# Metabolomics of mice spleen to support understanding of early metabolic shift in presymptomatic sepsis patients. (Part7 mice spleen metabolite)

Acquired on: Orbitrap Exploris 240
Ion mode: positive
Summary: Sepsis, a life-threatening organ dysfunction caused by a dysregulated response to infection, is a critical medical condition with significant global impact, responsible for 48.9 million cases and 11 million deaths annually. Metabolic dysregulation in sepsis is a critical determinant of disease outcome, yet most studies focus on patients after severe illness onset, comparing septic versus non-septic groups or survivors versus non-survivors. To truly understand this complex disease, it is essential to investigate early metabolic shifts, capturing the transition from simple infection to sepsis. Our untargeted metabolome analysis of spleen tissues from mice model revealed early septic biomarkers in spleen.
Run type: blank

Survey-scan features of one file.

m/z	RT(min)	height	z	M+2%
337.272	9.38	7.5e4	-	-
293.209	9.40	9.2e4	-	-
354.270	9.40	7.3e4	-	-
600.698	9.40	7.0e4	-	-
127.075	9.40	7.0e4	-	-
615.957	9.41	2.3e5	-	-
741.458	9.41	1.9e5	-	-
623.453	9.41	1.6e5	-	-
763.472	9.41	1.4e5	-	-
355.286	9.41	1.1e5	-	-
235.206	9.41	1.0e5	-	-
99.044	9.41	9.6e4	-	-
137.096	9.41	8.8e4	-	-
287.149	9.41	7.8e4	-	-
443.241	9.42	1.3e5	-	-
329.280	9.42	1.3e5	-	-
402.339	9.42	1.0e5	-	-
149.961	9.42	8.8e4	-	-
285.298	9.42	8.5e4	-	-
89.085	9.42	8.4e4	-	-
694.496	9.42	7.3e4	-	-
267.231	9.42	6.6e4	-	-
293.173	9.43	2.5e5	-	-
473.345	9.43	2.4e5	-	-
390.358	9.43	2.3e5	-	-
288.216	9.43	2.2e5	-	-
413.251	9.43	1.7e5	-	-
482.405	9.43	1.1e5	-	-
327.078	9.43	8.8e4	-	-
380.301	9.43	8.6e4	-	-
408.296	9.43	8.5e4	-	-
291.195	9.43	7.5e4	-	-
537.535	9.43	6.8e4	-	-
719.445	9.44	3.4e5	2	-
615.455	9.44	2.7e5	-	-
364.227	9.44	1.9e5	-	-
741.960	9.44	1.5e5	-	-
373.259	9.44	1.3e5	-	-
326.146	9.44	6.9e4	-	-
344.226	9.45	3.0e5	-	-
393.309	9.45	2.3e5	-	-
349.181	9.45	1.3e5	-	-
197.154	9.45	8.0e4	-	-
121.101	9.45	7.8e4	-	-
207.159	9.45	6.6e4	-	-
87.077	9.46	1.9e5	-	-
396.332	9.46	1.0e5	-	-
225.184	9.46	1.0e5	-	-
243.195	9.46	8.1e4	-	-
654.332	9.46	7.9e4	-	-
347.125	9.47	8.0e4	-	-
526.432	9.47	7.9e4	-	-
601.440	9.48	1.8e5	-	-
214.217	9.48	1.5e5	-	-
350.947	9.48	7.1e4	-	-
548.452	9.49	7.9e4	-	-
70.073	9.49	6.8e4	-	-
87.084	9.50	2.1e5	-	-
115.038	9.50	1.4e5	-	-
364.834	9.50	1.0e5	-	-
657.586	9.50	9.4e4	-	-
193.122	9.50	7.4e4	-	-
660.489	9.52	1.9e5	-	-
704.515	9.52	1.1e5	-	-
98.079	9.52	8.6e4	-	-
616.462	9.53	2.1e5	-	-
143.070	9.54	1.3e5	-	-
298.310	9.54	8.5e4	-	-
199.133	9.54	7.5e4	-	-
280.225	9.55	2.9e5	-	-
361.222	9.55	2.5e5	-	-
572.437	9.55	2.3e5	-	-
269.210	9.55	2.3e5	-	-
264.253	9.55	2.2e5	-	-
259.246	9.55	2.2e5	-	-
601.941	9.55	1.2e5	-	-
528.411	9.56	2.4e5	-	-
408.253	9.56	1.7e5	-	-
535.335	9.56	1.5e5	-	-
294.920	9.56	1.1e5	-	-
223.169	9.56	9.9e4	-	-
579.928	9.56	9.4e4	-	-
137.096	9.56	9.0e4	-	-
111.080	9.56	7.8e4	-	-
269.138	9.56	7.5e4	-	-
308.279	9.57	3.4e5	-	-
484.384	9.57	3.0e5	-	-
433.776	9.57	2.2e5	2	-
352.306	9.58	2.3e5	-	-
440.358	9.58	2.2e5	-	-
335.279	9.58	2.1e5	-	-
244.227	9.58	7.8e4	-	-
424.761	9.58	7.5e4	-	-
532.710	9.58	6.7e4	-	-
396.332	9.59	2.4e5	-	-
86.060	9.59	7.3e4	-	-
193.143	9.59	7.0e4	-	-
370.331	9.60	1.1e5	-	-
235.206	9.60	1.0e5	-	-
411.262	9.60	8.9e4	-	-
109.065	9.60	7.7e4	-	-
341.172	9.61	2.3e5	-	-
644.494	9.61	2.2e5	-	-
298.274	9.61	1.6e5	-	-
293.209	9.61	1.3e5	-	-
280.264	9.61	1.2e5	-	-
144.983	9.61	7.7e4	-	-
433.274	9.62	3.7e5	-	-
241.216	9.63	2.0e5	-	-
320.243	9.63	1.7e5	-	-
579.426	9.63	1.7e5	-	-
744.454	9.63	1.0e5	-	-
105.070	9.63	1.0e5	-	-
600.698	9.63	9.0e4	-	-
246.862	9.63	8.9e4	-	-
469.295	9.63	7.9e4	-	-
564.358	9.63	7.0e4	-	-
415.211	9.63	6.6e4	-	-
593.442	9.65	2.4e5	-	-
768.476	9.65	2.1e5	-	-
452.280	9.65	1.9e5	-	-
200.128	9.65	1.1e5	-	-
183.174	9.65	7.0e4	-	-
387.274	9.66	2.2e5	-	-
298.347	9.66	1.3e5	-	-
366.777	9.67	1.1e5	-	-
153.127	9.67	8.7e4	-	-
260.194	9.67	8.1e4	-	-
397.304	9.68	4.0e5	2	-
199.133	9.68	2.2e5	-	-
227.164	9.68	2.2e5	-	-
139.112	9.68	1.9e5	-	-
121.101	9.68	1.5e5	-	-
332.279	9.68	1.1e5	-	-
143.107	9.68	7.2e4	-	-
139.075	9.68	7.0e4	-	-
325.178	9.69	2.1e5	-	-
301.216	9.69	1.6e5	-	-
337.272	9.69	9.2e4	-	-
315.134	9.69	7.1e4	-	-
557.414	9.70	1.4e5	2	-
541.335	9.70	1.3e5	-	-
327.078	9.70	9.3e4	-	-
296.899	9.70	9.0e4	-	-
237.221	9.70	8.6e4	-	-
441.330	9.71	1.7e5	-	-
491.309	9.71	1.0e5	-	-
420.319	9.71	1.0e5	-	-
127.112	9.71	7.9e4	-	-
624.236	9.71	7.1e4	-	-
496.306	9.72	2.2e5	-	-
593.944	9.72	1.7e5	-	-
244.191	9.72	9.6e4	-	-
253.180	9.72	8.0e4	-	-
98.079	9.72	7.8e4	-	-
193.122	9.72	7.7e4	-	-
397.271	9.72	7.4e4	-	-
372.347	9.73	4.2e5	-	-
177.112	9.73	1.7e5	-	-
71.049	9.73	1.2e5	-	-
70.073	9.73	1.2e5	-	-
579.361	9.73	9.7e4	-	-
183.138	9.73	9.0e4	-	-
287.149	9.73	9.0e4	-	-
513.322	9.73	8.9e4	-	-
291.195	9.73	8.0e4	-	-
197.117	9.73	7.9e4	-	-
206.988	9.73	7.2e4	-	-
174.962	9.73	6.8e4	-	-
601.374	9.73	6.3e4	-	-
187.096	9.73	6.3e4	-	-
540.332	9.74	3.7e5	-	-
394.329	9.74	2.1e5	-	-
438.379	9.74	1.0e5	-	-
213.185	9.74	7.7e4	-	-
444.362	9.76	1.5e5	-	-
394.352	9.76	8.4e4	-	-
213.160	9.76	8.3e4	-	-
84.044	9.76	8.1e4	-	-
557.348	9.77	1.2e5	-	-
237.185	9.77	7.9e4	-	-
365.303	9.77	5.7e4	-	-
343.296	9.78	2.1e5	-	-
517.779	9.78	6.8e4	-	-
142.086	9.78	6.4e4	-	-
267.194	9.79	1.8e5	-	-
185.154	9.80	7.3e4	-	-
227.201	9.81	3.0e5	-	-
406.121	9.81	2.3e5	-	-
244.227	9.81	1.1e5	-	-
587.868	9.81	8.8e4	-	-
125.032	9.81	6.9e4	-	-
192.009	9.81	6.2e4	-	-
209.190	9.82	1.7e5	-	-
535.400	9.82	1.3e5	2	-
89.964	9.82	6.8e4	-	-
132.102	9.82	5.8e4	-	-
215.126	9.82	5.7e4	-	-
571.429	9.83	2.7e5	2	-
103.075	9.83	9.1e4	-	-
172.170	9.83	7.7e4	-	-
112.039	9.83	6.3e4	-	-
125.107	9.83	6.2e4	-	-
299.222	9.84	1.1e5	-	-
397.271	9.84	7.8e4	-	-
380.301	9.84	7.6e4	-	-
347.126	9.84	6.9e4	-	-
163.075	9.84	6.2e4	-	-
265.216	9.84	5.6e4	-	-
355.287	9.84	5.3e4	-	-
240.232	9.85	9.8e4	-	-
339.214	9.85	8.9e4	-	-
495.224	9.85	6.6e4	-	-
214.217	9.87	3.8e5	-	-
383.141	9.87	2.2e5	-	-
513.387	9.87	1.0e5	-	-
564.359	9.87	7.8e4	-	-
67.054	9.87	6.8e4	-	-
154.123	9.87	6.7e4	-	-
143.070	9.87	6.5e4	-	-
253.143	9.87	6.3e4	-	-
177.956	9.87	5.5e4	-	-
225.111	9.87	5.4e4	-	-
301.238	9.88	1.7e5	-	-
507.793	9.88	8.7e4	-	-
285.298	9.88	8.5e4	-	-
144.983	9.88	7.2e4	-	-
127.075	9.88	6.4e4	-	-
190.988	9.89	8.9e4	-	-
233.190	9.89	7.2e4	-	-
257.248	9.89	6.6e4	-	-
99.044	9.90	8.0e4	-	-
572.433	9.90	7.6e4	-	-
315.134	9.90	7.4e4	-	-
300.290	9.90	6.8e4	-	-
365.303	9.90	6.0e4	-	-
355.245	9.91	9.5e4	-	-
315.253	9.91	7.7e4	-	-
289.237	9.92	1.7e5	-	-
311.220	9.92	1.2e5	-	-
472.780	9.92	8.7e4	-	-
149.961	9.92	8.6e4	-	-
135.117	9.92	7.6e4	-	-
197.117	9.92	6.7e4	-	-
601.375	9.92	6.1e4	-	-
570.458	9.92	5.9e4	-	-
659.480	9.93	7.8e4	-	-
293.209	9.93	7.5e4	-	-
97.101	9.93	7.2e4	-	-
314.269	9.93	6.8e4	-	-
284.267	9.93	6.7e4	-	-
434.852	9.93	6.4e4	-	-
614.448	9.94	1.3e5	-	-
258.214	9.94	1.0e5	-	-
615.455	9.94	9.1e4	-	-
333.264	9.94	8.0e4	-	-
503.799	9.94	7.9e4	-	-
511.327	9.94	5.6e4	-	-
285.242	9.95	3.7e5	-	-
276.290	9.95	1.8e5	-	-
243.195	9.95	1.6e5	-	-
356.353	9.95	1.6e5	-	-
127.112	9.95	1.3e5	-	-
313.310	9.95	8.0e4	-	-
295.226	9.95	7.6e4	-	-
447.282	9.95	6.1e4	-	-
276.225	9.95	5.9e4	-	-
332.291	9.95	5.8e4	-	-
329.211	9.97	2.0e5	-	-
570.421	9.97	1.1e5	-	-
197.154	9.97	9.5e4	-	-
237.221	9.97	8.5e4	-	-
481.817	9.97	7.2e4	3	-
343.296	9.97	6.5e4	-	-
114.066	9.97	6.1e4	-	-
223.064	9.98	2.5e5	-	-
136.990	9.98	6.7e4	-	-
394.316	9.98	6.7e4	-	-
153.127	9.98	6.7e4	-	-
148.097	9.98	6.1e4	-	-
135.102	9.98	5.8e4	-	-
371.101	9.99	3.2e5	1	-
480.157	9.99	3.1e5	1	26
445.120	9.99	3.0e5	1	-
297.082	9.99	2.5e5	-	-
167.055	9.99	1.6e5	-	-
526.395	9.99	1.4e5	1	-
438.343	9.99	1.1e5	-	-
183.174	9.99	7.8e4	-	-
114.055	9.99	7.3e4	-	-
143.070	9.99	7.0e4	-	-
285.206	9.99	6.4e4	-	-
549.918	10.00	1.3e5	-	-
482.369	10.00	1.2e5	-	-
261.242	10.00	8.6e4	-	-
230.183	10.00	6.5e4	-	-
287.269	10.00	6.3e4	-	-
507.793	10.00	5.9e4	-	-
491.374	10.02	9.2e4	-	-
131.070	10.02	7.8e4	-	-
326.147	10.02	6.3e4	-	-
400.342	10.03	1.2e5	-	-
619.527	10.03	7.4e4	-	-
267.231	10.03	7.2e4	-	-
336.311	10.03	6.5e4	-	-
196.126	10.03	5.9e4	-	-
367.251	10.04	1.9e5	-	-
358.241	10.04	1.6e5	-	-
359.243	10.04	1.0e5	-	-
491.309	10.04	9.4e4	-	-
499.816	10.04	7.2e4	-	-
172.170	10.04	7.0e4	-	-
556.442	10.04	6.1e4	-	-
332.291	10.04	5.8e4	-	-
601.374	10.04	5.6e4	-	-
353.230	10.05	3.4e5	1	-
294.240	10.05	3.2e5	-	-
579.362	10.05	7.8e4	-	-
103.075	10.05	6.8e4	-	-
112.039	10.05	6.8e4	-	-
193.159	10.05	6.5e4	-	-
233.175	10.05	5.4e4	-	-
398.233	10.06	1.3e5	-	-
277.180	10.06	9.8e4	-	-
348.275	10.06	9.7e4	-	-
535.335	10.06	7.9e4	-	-
394.352	10.06	5.9e4	-	-
143.107	10.06	5.7e4	-	-
135.969	10.06	5.5e4	-	-
313.177	10.07	7.5e4	-	-
135.102	10.07	6.8e4	-	-
288.290	10.07	6.4e4	-	-
210.110	10.07	6.1e4	-	-
142.123	10.07	5.7e4	-	-
397.272	10.09	8.3e4	-	-
440.267	10.09	7.4e4	-	-
469.329	10.09	6.6e4	-	-
518.813	10.09	6.6e4	-	-
144.102	10.09	6.2e4	-	-
221.190	10.09	5.7e4	-	-
215.126	10.10	7.8e4	-	-
125.032	10.10	7.1e4	-	-
230.183	10.10	6.1e4	-	-
326.147	10.10	5.6e4	-	-
549.416	10.11	2.0e5	-	-
103.050	10.11	8.0e4	-	-
190.988	10.11	8.0e4	-	-
301.238	10.11	7.3e4	-	-
85.101	10.11	7.1e4	-	-
361.222	10.11	6.7e4	-	-
193.122	10.11	6.7e4	-	-
719.703	10.11	5.9e4	-	-
88.022	10.12	7.8e4	-	-
649.303	10.12	7.6e4	-	-
70.073	10.12	7.4e4	-	-
467.301	10.12	7.3e4	-	-
177.956	10.12	6.4e4	-	-
106.086	10.12	6.4e4	-	-
360.362	10.13	1.9e5	-	-
309.240	10.13	1.3e5	-	-
469.361	10.13	8.0e4	-	-
187.133	10.13	7.6e4	-	-
257.247	10.13	7.3e4	-	-
192.009	10.13	6.1e4	-	-
300.290	10.13	6.0e4	-	-
517.778	10.13	5.6e4	-	-
239.200	10.14	8.2e4	-	-
225.185	10.14	8.2e4	-	-
237.185	10.14	8.0e4	-	-
139.112	10.14	7.7e4	-	-
319.284	10.14	7.2e4	-	-
481.891	10.14	6.5e4	-	-
119.085	10.14	6.3e4	-	-
88.039	10.14	6.2e4	-	-
250.214	10.15	1.6e5	-	-
624.236	10.15	7.8e4	-	-
331.889	10.15	5.6e4	-	-
532.710	10.15	5.2e4	-	-
152.969	10.15	4.9e4	-	-
321.240	10.16	1.4e5	-	-
446.801	10.16	6.8e4	-	-
670.233	10.16	6.5e4	-	-
84.044	10.20	8.0e4	-	-
230.183	10.20	6.3e4	-	-
352.306	10.20	5.9e4	-	-
527.904	10.21	1.1e5	-	-
565.855	10.21	1.1e5	-	-
246.862	10.21	8.5e4	-	-
586.453	10.22	8.3e4	-	-
244.227	10.22	7.2e4	-	-
684.203	10.22	6.1e4	-	-
112.039	10.22	6.1e4	-	-
387.322	10.23	1.1e5	-	-
309.227	10.23	6.5e4	-	-
114.066	10.23	5.7e4	-	-
542.426	10.24	7.9e4	-	-
88.022	10.24	7.8e4	-	-
320.316	10.25	1.9e5	-	-
193.970	10.25	8.9e4	-	-
400.273	10.25	8.6e4	-	-
